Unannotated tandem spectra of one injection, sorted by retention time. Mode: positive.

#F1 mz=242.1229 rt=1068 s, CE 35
224.0140 : 100 / 183.0655 : 59 / 224.9260 : 44 / 196.0963 : 24 / 189.0260 : 17
197.1188 : 16 / 206.1396 : 12 / 127.9356 : 10 / 219.2448 : 9 / 144.0780 : 8
121.1069 : 8 / 182.0849 : 5 / 198.0114 : 4 / 201.1612 : 4 / 84.9718 : 4
155.8198 : 3 / 186.8161 : 3 / 177.0088 : 3

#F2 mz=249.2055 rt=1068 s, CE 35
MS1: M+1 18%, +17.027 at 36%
172.9230 : 100 / 231.1062 : 48 / 114.8754 : 37 / 116.8956 : 14 / 174.9607 : 9
86.9703 : 7 / 151.0680 : 5 / 100.9621 : 5 / 203.0292 : 4 / 205.1436 : 3

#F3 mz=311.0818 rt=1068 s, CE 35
180.9748 : 100 / 162.9656 : 24 / 234.9741 : 19 / 293.1349 : 14

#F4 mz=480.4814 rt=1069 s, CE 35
376.2342 : 100 / 463.1176 : 93 / 346.1562 : 63 / 434.0771 : 54 / 331.9589 : 37
414.9739 : 31 / 462.0403 : 28 / 216.0062 : 21 / 350.9157 : 20 / 166.1372 : 19
350.1492 : 18 / 407.0167 : 17 / 272.3171 : 15 / 306.2628 : 15 / 435.2194 : 14
390.9537 : 11 / 256.2934 : 11 / 301.3183 : 10

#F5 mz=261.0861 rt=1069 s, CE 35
130.9923 : 100 / 243.0623 : 19 / 215.1651 : 5

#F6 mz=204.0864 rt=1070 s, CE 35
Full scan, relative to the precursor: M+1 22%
167.9668 : 100 / 59.9773 : 88 / 186.0549 : 76 / 113.9513 : 66 / 144.8958 : 51
125.9417 : 46 / 156.0543 : 30 / 187.1048 : 26 / 138.0029 : 23 / 143.9803 : 21
96.0086 : 17 / 84.9503 : 15 / 162.9481 : 14 / 162.0695 : 9 / 180.9561 : 8
150.0789 : 6 / 96.9788 : 5 / 127.0541 : 4

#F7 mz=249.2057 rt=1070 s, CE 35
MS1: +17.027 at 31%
173.0163 : 100 / 231.0345 : 39 / 114.9467 : 36 / 116.9169 : 14 / 174.9964 : 11
203.0175 : 7 / 86.9615 : 6 / 221.0932 : 3 / 144.0011 : 3 / 150.9289 : 3

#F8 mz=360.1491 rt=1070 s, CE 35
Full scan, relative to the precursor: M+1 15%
343.1829 : 100 / 343.9591 : 68 / 325.3963 : 56 / 326.0641 : 50 / 301.0529 : 39
199.0857 : 27 / 271.0996 : 25 / 289.8867 : 18 / 333.3391 : 11 / 313.0091 : 10
212.7748 : 10 / 269.0342 : 10 / 285.2029 : 8 / 351.9406 : 8 / 273.0454 : 8
147.0210 : 6 / 340.7007 : 6 / 315.0910 : 6

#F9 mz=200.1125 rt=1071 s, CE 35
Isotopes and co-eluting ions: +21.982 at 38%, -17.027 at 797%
183.0500 : 100 / 181.8742 : 86 / 159.0402 : 10 / 80.9861 : 10 / 172.0465 : 9
164.1604 : 8 / 154.0948 : 7 / 96.9504 : 5 / 116.1127 : 5 / 122.1313 : 5
169.9722 : 4 / 111.0258 : 4 / 106.8866 : 4 / 87.9043 : 4 / 128.1648 : 3
96.0243 : 3 / 94.0454 : 3

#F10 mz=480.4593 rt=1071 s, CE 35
350.2599 : 100 / 318.0431 : 81 / 331.8382 : 72 / 463.1916 : 72 / 434.1213 : 64
183.9934 : 63 / 362.0650 : 61 / 304.2009 : 59 / 297.3595 : 47 / 306.0356 : 46
165.1027 : 43 / 389.9857 : 40 / 270.2307 : 30 / 349.0514 : 27 / 335.0326 : 27
351.0757 : 21 / 292.9990 : 21 / 421.2563 : 19

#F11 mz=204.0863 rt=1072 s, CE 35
168.0838 : 100 / 59.9062 : 80 / 145.0282 : 78 / 185.9595 : 72 / 113.8973 : 69
126.0300 : 56 / 144.0290 : 36 / 138.0439 : 30 / 186.9856 : 25 / 155.9568 : 24
95.9683 : 23 / 85.0022 : 16 / 162.9881 : 14 / 149.9243 : 11 / 83.9468 : 7
82.9512 : 7 / 161.9924 : 6 / 126.9556 : 6

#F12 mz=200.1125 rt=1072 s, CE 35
183.0277 : 100 / 181.8588 : 70 / 158.9139 : 18 / 96.8999 : 9 / 107.9872 : 8
98.0467 : 7 / 83.1039 : 6 / 112.1400 : 5 / 129.8657 : 5 / 179.8432 : 4
164.1502 : 4 / 85.0093 : 4 / 136.0058 : 4 / 83.9228 : 4 / 155.9342 : 4
114.1078 : 4

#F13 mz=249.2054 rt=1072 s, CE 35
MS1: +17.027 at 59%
173.0006 : 100 / 230.9425 : 43 / 114.9770 : 24 / 116.9996 : 11 / 174.8821 : 8
203.0381 : 8 / 193.0541 : 4 / 151.0387 : 4 / 86.9583 : 4 / 118.9893 : 4

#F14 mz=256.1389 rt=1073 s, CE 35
239.0155 : 100 / 238.0897 : 63 / 123.9487 : 19 / 130.0747 : 19 / 212.2114 : 14
215.2498 : 14 / 228.1840 : 13 / 197.0365 : 8 / 151.0571 : 6 / 131.1478 : 6
210.0689 : 6 / 177.0133 : 5 / 136.9031 : 5 / 208.1264 : 4 / 113.1142 : 4
244.0882 : 4 / 160.0239 : 3 / 123.1065 : 3

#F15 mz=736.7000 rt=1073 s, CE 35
375.7690 : 100 / 631.8389 : 48 / 622.6597 : 42 / 340.3972 : 40

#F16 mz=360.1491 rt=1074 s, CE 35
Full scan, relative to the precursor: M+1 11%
325.0596 : 100 / 343.0922 : 38 / 324.2821 : 37 / 288.9371 : 19 / 276.9408 : 9
307.1480 : 7 / 198.1963 : 4 / 272.0553 : 4

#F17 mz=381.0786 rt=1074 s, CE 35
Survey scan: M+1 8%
362.9418 : 100 / 201.0014 : 42 / 319.0644 : 39 / 219.0821 : 32 / 290.9627 : 17
345.0452 : 15 / 131.1318 : 11 / 337.0288 : 10 / 292.7512 : 9 / 335.2102 : 7
265.0535 : 6 / 230.9790 : 5 / 289.3586 : 4 / 365.3230 : 4 / 307.2398 : 3
321.1071 : 3 / 324.3402 : 3 / 257.0483 : 3

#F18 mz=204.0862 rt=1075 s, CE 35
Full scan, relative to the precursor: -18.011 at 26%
168.0540 : 100 / 186.0307 : 77 / 145.0456 : 76 / 113.9830 : 70 / 126.0497 : 59
187.0870 : 28 / 143.9137 : 25 / 137.9907 : 22 / 156.0398 : 21 / 95.8928 : 20
162.9146 : 18 / 84.9624 : 17 / 126.9679 : 12 / 162.0460 : 10 / 150.0576 : 7
83.9086 : 7 / 96.9376 : 5 / 82.9481 : 5

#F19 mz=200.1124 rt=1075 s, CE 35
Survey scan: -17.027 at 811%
182.9509 : 100 / 181.9112 : 61 / 158.9482 : 21 / 112.0133 : 11 / 172.1394 : 8
191.1439 : 7 / 139.9585 : 6 / 81.9429 : 5 / 98.0206 : 5 / 111.0172 : 5
164.0879 : 5 / 144.0013 : 4 / 96.8970 : 4 / 102.0642 : 4 / 73.0734 : 3
135.9549 : 3

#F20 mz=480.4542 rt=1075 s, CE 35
463.2151 : 100 / 332.1660 : 41 / 350.9352 : 35 / 421.1840 : 34 / 362.4420 : 34
304.8607 : 33 / 318.2111 : 30 / 345.7574 : 27 / 184.0730 : 27 / 182.1547 : 27
462.2232 : 26 / 420.0789 : 22 / 376.3054 : 22 / 165.1623 : 22 / 153.0346 : 22
382.2186 : 19 / 304.1307 : 16 / 450.2977 : 13

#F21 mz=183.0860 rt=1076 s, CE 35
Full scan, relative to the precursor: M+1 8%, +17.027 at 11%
164.9567 : 100 / 146.9546 : 50 / 128.9822 : 10 / 141.9953 : 6 / 137.0397 : 3
110.9993 : 3 / 68.9814 : 3

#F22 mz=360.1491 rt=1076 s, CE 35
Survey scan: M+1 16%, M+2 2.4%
324.9130 : 100 / 342.7254 : 100 / 324.1592 : 12 / 288.9232 : 10 / 145.0978 : 6
179.9469 : 6 / 307.2521 : 5 / 162.8243 : 4 / 276.7581 : 3 / 198.0090 : 3
315.1142 : 3

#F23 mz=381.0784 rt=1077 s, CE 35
363.0129 : 100 / 319.0848 : 52 / 218.9167 : 27 / 201.0939 : 24 / 337.3060 : 17
130.8798 : 16 / 321.0647 : 12 / 291.0410 : 10 / 345.1270 : 8 / 247.1157 : 5
334.9170 : 4 / 240.8409 : 3

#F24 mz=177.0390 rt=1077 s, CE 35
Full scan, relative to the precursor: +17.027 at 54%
140.8926 : 100 / 158.9711 : 7 / 128.9634 : 7 / 94.9694 : 6

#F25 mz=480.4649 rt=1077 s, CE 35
462.1655 : 100 / 353.0696 : 92 / 382.9568 : 88 / 463.0828 : 88 / 351.0823 : 73
321.3080 : 69 / 348.7562 : 65 / 414.9205 : 59 / 346.0132 : 54 / 295.1318 : 50
443.8600 : 45 / 306.2140 : 44 / 305.2952 : 40 / 302.8926 : 40 / 405.4690 : 39
382.0317 : 38 / 212.8729 : 35 / 350.0071 : 33

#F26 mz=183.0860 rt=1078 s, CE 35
165.0451 : 100 / 146.9777 : 51 / 129.0134 : 9 / 141.9671 : 6 / 137.0318 : 5
68.9959 : 4

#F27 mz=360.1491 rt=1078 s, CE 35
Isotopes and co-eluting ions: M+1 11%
342.7969 : 100 / 288.9119 : 22 / 306.8147 : 15 / 162.9096 : 8 / 180.0270 : 6
198.1906 : 5 / 300.3191 : 3 / 296.8038 : 3

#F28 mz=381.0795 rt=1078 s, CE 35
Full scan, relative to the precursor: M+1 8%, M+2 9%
362.9747 : 100 / 318.9896 : 64 / 219.0888 : 55 / 201.0074 : 33 / 344.9634 : 22
337.1627 : 19 / 290.9739 : 19 / 131.0449 : 13 / 335.1523 : 13 / 274.9078 : 9
316.7985 : 8 / 321.0806 : 7 / 265.1402 : 7 / 251.1359 : 6 / 307.1587 : 6
184.9742 : 5 / 261.1268 : 5 / 210.1256 : 5

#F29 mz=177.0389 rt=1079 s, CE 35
140.9015 : 100 / 158.9039 : 7 / 129.0572 : 7 / 94.9823 : 4

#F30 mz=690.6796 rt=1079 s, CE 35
559.8121 : 100

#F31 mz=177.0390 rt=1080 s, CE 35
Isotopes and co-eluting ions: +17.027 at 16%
140.9203 : 100 / 128.9379 : 8 / 158.9543 : 6 / 94.8762 : 5

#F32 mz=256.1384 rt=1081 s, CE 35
239.1057 : 100 / 238.2774 : 82 / 123.9305 : 38 / 228.2117 : 35 / 130.0786 : 31
212.1122 : 28 / 214.0415 : 17 / 131.1012 : 14 / 214.9552 : 13 / 156.0295 : 12
210.0593 : 8 / 211.2387 : 8 / 140.8136 : 6 / 115.8718 : 5 / 157.1854 : 5
178.1413 : 5 / 204.2220 : 5 / 121.9503 : 4

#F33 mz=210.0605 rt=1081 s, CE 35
192.8906 : 100 / 174.8726 : 5

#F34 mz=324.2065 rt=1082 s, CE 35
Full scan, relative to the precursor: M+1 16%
268.1375 : 100 / 212.0753 : 3

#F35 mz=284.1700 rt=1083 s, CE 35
248.9795 : 100 / 247.8976 : 40 / 266.1241 : 33 / 230.8727 : 26 / 270.0525 : 21
104.9017 : 18 / 265.2441 : 11 / 126.9149 : 11 / 239.0869 : 8 / 95.0007 : 8
255.9384 : 6 / 144.9629 : 6 / 135.1132 : 5 / 242.2115 : 5 / 268.1950 : 5
176.9662 : 5 / 238.0436 : 4 / 266.9904 : 4

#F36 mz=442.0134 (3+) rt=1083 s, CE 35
424.2008 : 100 / 423.1945 : 57 / 353.5746 : 55 / 315.4109 : 40 / 336.1296 : 32
280.4665 : 31 / 218.1518 : 27 / 308.0671 : 27 / 379.5627 : 23 / 347.2310 : 22
316.2263 : 21 / 351.6655 : 20 / 395.3189 : 19 / 389.2394 : 18 / 279.6514 : 17
413.1673 : 17 / 396.2186 : 16 / 377.1458 : 15

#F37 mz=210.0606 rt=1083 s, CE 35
192.8212 : 100 / 174.9604 : 4

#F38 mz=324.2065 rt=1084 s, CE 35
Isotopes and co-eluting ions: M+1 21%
268.1588 : 100

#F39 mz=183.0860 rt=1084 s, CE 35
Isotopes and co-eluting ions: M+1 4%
165.9845 : 100 / 138.0149 : 17 / 148.0190 : 12 / 142.9269 : 7 / 141.9254 : 4

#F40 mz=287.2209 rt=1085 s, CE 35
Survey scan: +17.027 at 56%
124.9058 : 100 / 269.2084 : 33 / 203.0810 : 13 / 198.9745 : 11 / 224.9293 : 7
241.0778 : 7 / 177.0376 : 7 / 222.9615 : 5 / 259.2237 : 4 / 174.9666 : 4
213.2436 : 3

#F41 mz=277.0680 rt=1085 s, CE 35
235.2045 : 100 / 259.0891 : 33 / 230.8663 : 17 / 241.2022 : 4 / 189.0735 : 4
249.0352 : 4

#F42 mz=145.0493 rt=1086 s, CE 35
126.9527 : 100 / 98.9294 : 26

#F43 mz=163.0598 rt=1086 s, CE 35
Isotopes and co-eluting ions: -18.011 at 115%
144.9949 : 100 / 116.9344 : 58 / 120.9436 : 58 / 102.9256 : 14 / 131.0358 : 12
134.8286 : 10 / 107.0062 : 8 / 127.0214 : 5 / 88.8831 : 3 / 114.9655 : 3

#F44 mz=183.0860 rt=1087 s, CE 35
165.9508 : 100 / 138.0704 : 21 / 148.1382 : 10 / 142.9632 : 5 / 141.8190 : 4

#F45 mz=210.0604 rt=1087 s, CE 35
192.8095 : 100 / 174.9329 : 4

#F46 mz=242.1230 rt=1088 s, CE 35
224.2097 : 100 / 182.9921 : 92 / 225.0751 : 41 / 196.1007 : 40 / 197.0403 : 19
129.0833 : 11 / 176.9533 : 11 / 96.9910 : 9 / 171.7958 : 8 / 213.8940 : 7
145.0619 : 7 / 207.0742 : 7 / 127.9713 : 5 / 171.1063 : 5 / 170.1935 : 5
100.0383 : 4 / 151.9657 : 4 / 201.0878 : 3

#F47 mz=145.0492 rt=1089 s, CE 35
126.9457 : 100 / 98.8993 : 24

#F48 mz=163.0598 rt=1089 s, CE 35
144.9813 : 100 / 120.9414 : 54 / 117.0259 : 50 / 106.9994 : 14 / 131.0613 : 13
102.9791 : 12 / 134.9665 : 10 / 126.9546 : 5

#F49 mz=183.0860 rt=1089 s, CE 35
166.0531 : 100 / 138.0238 : 20 / 147.9624 : 12 / 142.8714 : 8 / 137.0133 : 4

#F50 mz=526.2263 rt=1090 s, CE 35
184.0902 : 100 / 183.0315 : 71 / 395.9275 : 24 / 509.2394 : 18 / 354.8144 : 15
165.0026 : 15 / 421.7638 : 13 / 463.0132 : 13 / 275.0044 : 12 / 348.9854 : 9
508.5389 : 9 / 485.1495 : 9 / 428.1115 : 7 / 182.0468 : 7 / 464.0629 : 6
395.0089 : 6 / 352.0366 : 4 / 350.0212 : 4

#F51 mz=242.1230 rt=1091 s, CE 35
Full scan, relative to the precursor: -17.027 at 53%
224.0022 : 100 / 183.1004 : 80 / 225.0576 : 64 / 196.1165 : 38 / 197.1678 : 10
188.9512 : 8 / 233.1680 : 7 / 214.0284 : 6 / 172.1481 : 6 / 223.0597 : 5
128.9942 : 5 / 112.0479 : 4 / 190.0290 : 4 / 207.1426 : 3 / 193.9526 : 3
83.9498 : 3

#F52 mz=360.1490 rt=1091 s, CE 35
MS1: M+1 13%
300.8913 : 100 / 342.7563 : 95 / 325.6791 : 85 / 317.1287 : 25 / 226.8934 : 23
324.7352 : 21 / 244.9760 : 18 / 199.0678 : 18 / 270.8865 : 15 / 255.0710 : 13
268.9217 : 12 / 341.3780 : 11 / 211.2393 : 11 / 238.9179 : 10 / 181.1732 : 10
231.0200 : 10 / 192.8277 : 9 / 316.3224 : 9

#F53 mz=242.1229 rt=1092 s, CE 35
224.1167 : 100 / 183.0531 : 77 / 225.0066 : 61 / 197.0505 : 46 / 196.0130 : 39
200.9025 : 16 / 177.1481 : 11 / 184.9581 : 7 / 113.9131 : 7 / 232.7435 : 7
172.0063 : 6 / 189.1246 : 6 / 198.0992 : 6 / 193.9402 : 6 / 223.0403 : 6
71.0185 : 4 / 186.2125 : 4 / 128.9150 : 4

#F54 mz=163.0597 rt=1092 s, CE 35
145.0206 : 100 / 120.9329 : 53 / 116.9102 : 46 / 102.9687 : 16 / 130.9834 : 10
134.9685 : 9 / 106.9866 : 9 / 126.9779 : 5

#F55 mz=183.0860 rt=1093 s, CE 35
164.9077 : 100 / 146.9986 : 30 / 137.0405 : 12 / 129.0334 : 6 / 141.8585 : 6

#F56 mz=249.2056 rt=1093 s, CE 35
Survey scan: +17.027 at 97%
172.9402 : 100 / 231.1102 : 46 / 115.1297 : 20 / 116.9807 : 14 / 174.9204 : 12
202.9900 : 9 / 221.1152 : 7 / 160.9909 : 5 / 87.0168 : 5 / 151.0269 : 4
212.9648 : 4 / 134.9464 : 4 / 148.9653 : 3 / 207.0742 : 3

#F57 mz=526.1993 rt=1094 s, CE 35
183.9786 : 100 / 183.1546 : 92 / 165.1897 : 37 / 395.9231 : 17 / 397.0803 : 15
467.3536 : 12 / 166.2122 : 11 / 489.7510 : 9 / 363.9936 : 9 / 306.0380 : 6
496.1291 : 6 / 428.1586 : 5 / 365.4052 : 5 / 363.0897 : 5 / 253.8543 : 4
422.0000 : 4 / 319.9489 : 4 / 412.0225 : 4

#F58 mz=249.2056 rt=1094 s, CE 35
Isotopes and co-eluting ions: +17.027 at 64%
172.9730 : 100 / 231.1138 : 37 / 115.0116 : 27 / 116.9742 : 12 / 203.0852 : 6
151.1582 : 6 / 100.8983 : 6 / 175.1571 : 5 / 193.2270 : 4

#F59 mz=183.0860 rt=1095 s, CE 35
164.9948 : 100 / 147.0626 : 31 / 137.0411 : 12 / 129.0526 : 6 / 141.8716 : 5

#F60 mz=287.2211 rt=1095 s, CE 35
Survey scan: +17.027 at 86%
124.9758 : 100 / 269.1398 : 26 / 203.0286 : 15 / 241.0701 : 13 / 225.0249 : 9
176.9916 : 8 / 199.0658 : 8 / 175.0197 : 7 / 222.9519 : 5 / 246.1416 : 5
202.2176 : 3

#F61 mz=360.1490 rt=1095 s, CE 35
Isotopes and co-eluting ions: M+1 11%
301.1205 : 100 / 325.9022 : 46 / 312.8772 : 32 / 298.7800 : 21 / 199.1359 : 21
325.0211 : 20 / 315.0995 : 16 / 162.8167 : 12 / 244.9463 : 12 / 270.9812 : 11
324.3333 : 11 / 269.1194 : 10 / 239.2043 : 9 / 227.1375 : 9 / 319.0705 : 8
255.0746 : 8 / 297.3351 : 6 / 228.9223 : 6

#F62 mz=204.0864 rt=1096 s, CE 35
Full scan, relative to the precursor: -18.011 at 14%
168.0191 : 100 / 59.9472 : 67 / 186.0335 : 58 / 114.0039 : 54 / 144.9392 : 52
125.9592 : 41 / 156.0487 : 27 / 144.0001 : 21 / 187.0701 : 21 / 137.9990 : 21
84.9118 : 16 / 95.8815 : 14 / 161.9402 : 14 / 162.9948 : 12 / 126.9490 : 7
180.8807 : 7 / 83.8953 : 6 / 176.0140 : 5

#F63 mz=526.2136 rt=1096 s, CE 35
183.0966 : 100 / 184.0949 : 83 / 350.1829 : 35 / 352.2468 : 16 / 164.9218 : 11
363.2621 : 11 / 349.1207 : 10 / 397.2339 : 9 / 182.0525 : 8 / 493.1159 : 7
347.3528 : 5 / 409.8957 : 5 / 413.2197 : 4 / 338.0569 : 4

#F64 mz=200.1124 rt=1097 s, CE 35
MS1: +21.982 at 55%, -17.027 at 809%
181.9480 : 100 / 183.0151 : 95 / 171.9308 : 14 / 153.8911 : 12 / 158.9280 : 11
82.9523 : 9 / 184.9693 : 7 / 112.1150 : 6 / 140.0137 : 4 / 121.8907 : 4
80.0942 : 3

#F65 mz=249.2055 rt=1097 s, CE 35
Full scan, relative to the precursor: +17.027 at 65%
172.9310 : 100 / 231.1052 : 40 / 115.0177 : 27 / 116.9809 : 11 / 174.9908 : 6
202.9602 : 6 / 100.9448 : 5 / 221.0256 : 4 / 150.9779 : 4 / 193.1738 : 3

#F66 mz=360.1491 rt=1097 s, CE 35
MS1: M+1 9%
342.7520 : 100 / 300.9075 : 87 / 343.8586 : 40 / 325.9430 : 35 / 314.9160 : 33
312.9909 : 20 / 299.1221 : 19 / 268.9390 : 18 / 325.1749 : 16 / 272.9783 : 15
202.9311 : 12 / 198.9234 : 12 / 153.9822 : 8 / 307.1588 : 7 / 180.0923 : 6
164.0585 : 5 / 319.3568 : 5 / 329.2103 : 4

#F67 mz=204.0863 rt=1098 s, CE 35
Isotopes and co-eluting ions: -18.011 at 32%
59.9282 : 100 / 168.0392 : 91 / 186.0390 : 86 / 144.9885 : 78 / 113.9803 : 67
125.9305 : 49 / 187.0600 : 34 / 143.9468 : 30 / 156.0505 : 28 / 84.9740 : 27
137.9867 : 22 / 163.0873 : 20 / 95.9254 : 17 / 127.0094 : 13 / 162.1229 : 8
150.1060 : 7 / 147.1285 : 6 / 133.0054 : 6

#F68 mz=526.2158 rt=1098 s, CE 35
182.9679 : 100 / 184.0880 : 78 / 164.9617 : 15 / 350.0960 : 10 / 446.0569 : 8
509.1862 : 7 / 349.1973 : 7 / 396.2607 : 7 / 274.9523 : 6 / 305.9618 : 4
267.1924 : 3

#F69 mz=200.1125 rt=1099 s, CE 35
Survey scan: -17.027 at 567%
183.0493 : 100 / 181.9996 : 85 / 97.0676 : 10 / 159.0119 : 10 / 82.9541 : 8
190.8911 : 6 / 97.9865 : 6 / 80.9407 : 6 / 99.9906 : 5 / 172.0850 : 5
106.9665 : 4 / 155.8256 : 4 / 140.0534 : 4 / 157.8394 : 3

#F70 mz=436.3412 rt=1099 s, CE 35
390.8297 : 100 / 377.0390 : 13 / 184.0626 : 6 / 149.0682 : 3

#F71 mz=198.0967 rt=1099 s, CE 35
82.9410 : 100 / 97.0741 : 62 / 179.9979 : 53 / 120.9794 : 50 / 68.9557 : 48
80.9888 : 48 / 107.0236 : 45 / 95.0250 : 38 / 111.0317 : 36 / 92.9911 : 29
113.9204 : 26 / 99.9709 : 24 / 163.0916 : 23 / 78.9900 : 21 / 128.0555 : 20
156.1460 : 18 / 86.0086 : 18 / 71.9640 : 17

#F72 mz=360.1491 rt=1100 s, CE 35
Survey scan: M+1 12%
324.6703 : 100 / 341.2599 : 72 / 342.8638 : 62 / 342.1371 : 30 / 289.1435 : 10
306.7849 : 9 / 180.1446 : 5 / 198.0634 : 5 / 106.1090 : 5 / 162.8244 : 4
258.8388 : 3

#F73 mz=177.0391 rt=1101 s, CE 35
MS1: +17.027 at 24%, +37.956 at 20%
140.9336 : 100 / 128.9585 : 7 / 158.8129 : 6 / 95.0056 : 5

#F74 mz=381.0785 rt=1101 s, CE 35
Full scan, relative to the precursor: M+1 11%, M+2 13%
219.0262 : 100 / 200.8769 : 93 / 318.9881 : 79 / 363.1263 : 72 / 131.0528 : 46
277.0333 : 26 / 335.0490 : 20 / 320.8268 : 19 / 282.3301 : 18 / 366.3148 : 17
284.0802 : 15 / 345.0154 : 13 / 337.1759 : 12 / 261.0071 : 10 / 291.9590 : 9
272.8292 : 8 / 282.9351 : 6 / 321.7653 : 6

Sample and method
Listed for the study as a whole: Petroselinum crispum, blank sample
Mass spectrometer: LTQ-FT (Thermo Fisher Scientific)
Sample: organism: Petroselinum crispum; cultivar: Paramount; tissue: shoot
Study: LC-MS analysis of parsley
Repository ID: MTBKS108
